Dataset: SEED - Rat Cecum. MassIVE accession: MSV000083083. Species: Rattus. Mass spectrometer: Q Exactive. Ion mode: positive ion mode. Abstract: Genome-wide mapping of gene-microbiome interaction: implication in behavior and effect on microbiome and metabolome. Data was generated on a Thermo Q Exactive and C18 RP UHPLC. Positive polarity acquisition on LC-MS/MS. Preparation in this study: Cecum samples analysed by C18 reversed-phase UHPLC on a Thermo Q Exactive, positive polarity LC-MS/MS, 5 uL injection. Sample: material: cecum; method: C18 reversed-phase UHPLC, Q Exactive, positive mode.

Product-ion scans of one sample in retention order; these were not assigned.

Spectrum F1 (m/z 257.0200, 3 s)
111.089 100
119.011 5
140.068 24
189.032 29

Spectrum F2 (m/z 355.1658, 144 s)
55.055 6
62.930 6
70.065 6
73.061 7
84.081 14
171.121 6
255.111 14
355.166 100

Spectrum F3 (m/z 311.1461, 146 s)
84.081 11
111.045 10
198.972 9
211.145 42
311.144 100

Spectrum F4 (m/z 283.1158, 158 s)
51.967 5
77.044 4
82.065 9
84.081 7
86.096 5
136.076 8
146.897 5
159.831 5
239.126 7
283.115 100

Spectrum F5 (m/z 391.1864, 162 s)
70.065 11
116.997 7
152.952 6
273.123 29
391.186 100

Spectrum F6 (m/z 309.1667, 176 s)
65.946 4
79.054 6
309.166 100

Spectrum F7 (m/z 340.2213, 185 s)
103.985 5
253.188 10
310.208 10
340.221 100

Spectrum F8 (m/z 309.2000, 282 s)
87.893 8
107.978 7
109.101 8
119.983 7
132.908 7
159.116 13
291.206 7
309.201 100

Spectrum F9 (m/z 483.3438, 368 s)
64.941 2
483.343 100

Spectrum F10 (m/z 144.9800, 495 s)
62.929 19
103.956 12
120.965 4
121.966 100
144.982 4

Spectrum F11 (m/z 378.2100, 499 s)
63.209 6
83.791 7
113.455 6
144.749 7
145.305 7
167.484 8
174.411 6
335.167 64
337.182 100
355.193 71

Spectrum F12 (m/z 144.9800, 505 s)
62.929 20
103.956 11
120.965 4
121.966 100
144.982 4

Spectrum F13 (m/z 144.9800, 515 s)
62.929 19
103.956 14
120.965 3
121.966 100
144.982 4

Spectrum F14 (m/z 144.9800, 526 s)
62.929 18
103.956 14
120.965 2
121.966 100
144.982 4

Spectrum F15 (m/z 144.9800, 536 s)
62.929 19
103.956 13
120.965 3
121.966 100
144.982 4

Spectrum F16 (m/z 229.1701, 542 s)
152.920 4
229.170 100

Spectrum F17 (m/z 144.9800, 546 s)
62.929 19
103.956 15
120.965 5
121.966 100
144.982 5

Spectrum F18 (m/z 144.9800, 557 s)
62.929 21
103.955 12
120.965 4
121.966 100
144.982 5

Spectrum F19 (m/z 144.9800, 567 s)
62.929 20
103.955 13
120.965 3
121.966 100
144.982 4

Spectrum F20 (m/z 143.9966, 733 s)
62.929 12
84.960 100
97.008 14
102.970 18
103.955 10
120.024 45
120.965 9
120.981 6
121.966 62
122.019 79

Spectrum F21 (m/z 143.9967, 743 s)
83.930 4
84.960 100
97.008 10
102.948 5
102.970 17
120.024 28
120.981 5
121.966 11
122.019 39
126.955 3
